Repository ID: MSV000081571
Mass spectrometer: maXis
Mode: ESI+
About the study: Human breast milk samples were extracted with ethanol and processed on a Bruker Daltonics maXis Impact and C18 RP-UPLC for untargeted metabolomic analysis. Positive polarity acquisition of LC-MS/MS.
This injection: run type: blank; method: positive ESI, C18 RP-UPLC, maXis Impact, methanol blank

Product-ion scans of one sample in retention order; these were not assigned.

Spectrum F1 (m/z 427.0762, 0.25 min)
279.039	100.0
261.028	69.0
237.028	20.5
189.009	18.1
219.016	17.6
185.012	17.5
201.008	16.0
195.018	15.7
207.013	10.7
170.994	8.9
262.037	8.2
194.993	7.8
182.031	7.0
280.041	6.9

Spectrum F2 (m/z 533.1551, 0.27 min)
362.096	100.0
272.065	50.6
191.039	47.0
353.091	33.8
263.060	28.5
200.043	27.4
281.072	26.1
321.050	18.1
182.033	16.8
279.039	14.3
261.028	10.3
344.089	9.7
363.102	8.9
242.051	6.3

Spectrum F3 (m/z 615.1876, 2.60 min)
337.105	100.0
338.107	17.9
301.073	16.5
302.072	3.3
337.208	2.7
339.118	2.6
388.449	2.3
497.049	2.3
280.111	2.2
562.906	2.2
565.105	2.1

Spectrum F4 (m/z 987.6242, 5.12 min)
226.119	100.0
183.147	32.6
257.119	26.6
323.169	23.2
211.145	22.8
327.166	22.0
862.487	20.8
511.292	20.7
436.249	19.3
691.346	16.8
198.126	16.6
893.994	16.6
115.085	15.3
226.155	14.9

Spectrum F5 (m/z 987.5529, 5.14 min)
226.119	100.0
211.144	35.2
183.148	33.0
110.072	28.6
226.154	23.2
327.164	21.6
436.255	21.5
624.368	20.0
453.247	19.9
440.258	19.9
598.302	19.1
697.369	18.0
217.132	16.3
245.133	16.2

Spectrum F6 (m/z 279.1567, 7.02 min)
149.022	100.0
121.028	24.5
150.027	10.8
80.024	7.8
251.122	7.6
271.089	6.5
98.975	6.4
210.030	6.3
111.043	6.3
167.023	6.2
153.009	5.9
178.979	5.5
197.906	5.4
219.016	5.1

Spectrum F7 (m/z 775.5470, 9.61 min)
184.072	100.0
387.293	46.4
447.293	20.4
737.492	20.2
175.131	18.7
563.377	18.2
633.582	16.0
505.336	15.8
115.076	15.6
631.566	13.2
117.091	13.2
389.311	11.9
185.076	10.9
389.251	10.6

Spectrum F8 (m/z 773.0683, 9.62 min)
184.074	100.0
629.551	36.8
630.558	30.2
117.093	11.8
631.571	11.7
447.296	10.7
175.151	9.9
389.257	9.7
563.381	8.1
632.574	7.6
633.581	7.4
115.077	7.3
332.296	7.2
175.135	7.0

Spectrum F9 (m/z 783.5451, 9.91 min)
184.073	100.0
185.076	9.5
591.375	8.3
417.242	6.5
117.091	6.2
649.414	6.2
475.288	5.4
707.454	5.1
533.337	4.3
592.371	3.7
200.119	3.6
708.456	3.5
124.997	3.2
115.079	3.2

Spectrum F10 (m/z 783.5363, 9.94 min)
184.074	100.0
591.371	10.0
87.045	6.8
175.134	5.9
417.244	5.6
649.421	5.3
533.331	4.9
418.245	3.6
475.303	3.4
592.367	3.3
261.168	3.2
601.535	3.2
104.108	3.0
157.124	3.0

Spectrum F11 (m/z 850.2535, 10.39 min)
355.070	100.0
299.063	58.3
359.026	42.2
371.102	30.2
357.068	27.3
281.055	23.4
373.088	20.9
429.092	18.4
303.023	16.0
445.122	15.9
356.072	15.7
285.014	15.0
372.098	13.7
300.065	13.0

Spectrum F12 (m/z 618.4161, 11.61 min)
291.238	100.0
245.193	62.2
147.082	47.9
558.010	47.6
99.007	43.1
569.991	34.4
203.103	32.6
311.284	32.6
177.109	31.6
273.986	29.9
401.025	29.5
247.945	28.8
193.124	28.1
268.988	27.4
